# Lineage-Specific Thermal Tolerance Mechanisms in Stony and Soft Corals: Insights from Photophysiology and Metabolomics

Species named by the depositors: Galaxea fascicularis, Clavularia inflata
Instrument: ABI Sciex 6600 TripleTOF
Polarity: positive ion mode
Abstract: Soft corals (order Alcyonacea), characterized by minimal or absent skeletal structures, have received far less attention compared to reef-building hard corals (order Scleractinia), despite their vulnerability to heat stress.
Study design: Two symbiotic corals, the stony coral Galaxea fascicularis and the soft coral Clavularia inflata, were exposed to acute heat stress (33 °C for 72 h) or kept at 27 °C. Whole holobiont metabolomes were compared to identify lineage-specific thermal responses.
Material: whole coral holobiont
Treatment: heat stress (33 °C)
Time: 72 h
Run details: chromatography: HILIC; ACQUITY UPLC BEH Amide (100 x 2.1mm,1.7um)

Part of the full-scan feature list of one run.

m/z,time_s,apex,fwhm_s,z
519.314,168,1.0e7,3,1
188.128,168,4.4e6,2,-
376.248,168,1.2e6,5,-
407.189,168,1.1e6,3,-
608.429,168,2.9e6,6,-
820.666,168,1.9e6,14,1
474.359,168,1.5e6,3,-
271.169,168,1.2e6,17,-
109.101,168,9.0e5,6,-
281.190,168,8.9e5,14,-
183.117,168,8.4e5,13,-
806.651,169,2.1e6,5,1
557.299,169,1.7e6,3,-
653.204,169,1.1e6,3,-
581.270,169,1.1e6,3,-
298.119,169,1.0e6,4,-
464.265,169,9.9e5,5,-
452.373,169,8.2e5,5,-
792.635,170,8.5e6,5,1
539.289,170,6.3e6,3,1
226.134,170,5.8e6,3,-
620.295,170,4.7e6,3,1
595.246,170,4.6e6,3,1
113.035,170,4.0e6,7,-
331.284,170,3.5e6,3,-
601.264,170,3.3e6,3,1
632.272,170,2.0e6,3,-
637.228,170,1.8e6,3,1
239.237,170,1.0e6,3,-
634.270,170,1.0e6,3,-
194.118,170,7.8e6,3,-
446.327,170,5.3e6,3,1
426.358,170,3.4e6,3,-
414.358,171,4.0e6,3,-
685.580,171,3.2e6,15,1
778.619,171,2.4e6,6,1
424.342,172,4.7e6,3,1
636.460,172,3.0e6,5,1
665.189,172,2.0e6,5,1
116.071,172,1.6e6,11,-
508.363,172,9.1e5,3,-
764.603,172,5.7e6,5,1
85.029,172,1.1e6,12,-
480.332,172,9.3e5,10,-
656.546,173,5.8e6,5,1
156.150,173,4.2e6,5,-
163.123,173,1.5e6,4,-
177.113,173,1.4e6,16,-
279.243,173,1.3e6,3,-
166.098,173,1.2e6,16,-
127.073,173,1.2e6,17,-
108.081,173,1.2e6,16,-
174.077,173,1.1e6,30,-
139.098,173,1.1e6,18,-
160.061,173,1.0e6,16,-
110.035,173,1.0e6,4,-
201.088,173,9.8e5,16,-
207.124,173,9.7e5,17,-
87.092,173,8.7e5,7,-
103.050,173,8.2e5,17,-
351.216,173,8.2e5,9,-
138.043,174,1.1e7,5,-
71.718,174,7.9e6,3,-
159.028,174,7.4e6,4,-
112.062,174,3.0e6,32,-
71.605,174,2.7e6,4,-
660.447,174,2.4e6,3,1
646.191,174,2.2e6,4,1
236.018,174,2.0e6,5,-
398.326,174,1.8e6,3,-
750.587,174,1.8e6,6,1
71.829,174,1.5e6,3,-
140.093,174,1.3e6,12,-
213.113,174,1.3e6,16,-
874.074,174,1.3e6,5,-
710.557,174,1.0e6,15,1
455.349,174,1.0e6,3,-
158.071,174,1.0e6,4,-
178.109,174,9.2e5,16,-
726.586,174,9.2e5,13,-
125.107,174,8.6e5,13,-
238.016,174,8.1e5,3,-
119.061,174,7.9e5,15,-
172.133,174,5.2e6,3,-
221.095,174,3.1e6,5,-
560.359,174,3.1e6,5,-
648.211,174,2.3e6,5,1
642.531,174,2.1e6,15,1
119.035,174,1.0e6,5,-
201.113,174,8.5e5,15,-
574.395,174,8.1e5,4,-
386.327,175,3.8e6,3,-
531.375,175,3.1e6,10,1
628.515,175,2.4e6,3,1
642.436,175,2.2e6,4,1
511.256,175,2.0e6,5,-
300.204,175,1.8e6,15,-
72.081,175,1.3e6,24,-
317.211,175,1.1e6,14,-
357.206,175,8.4e5,7,-
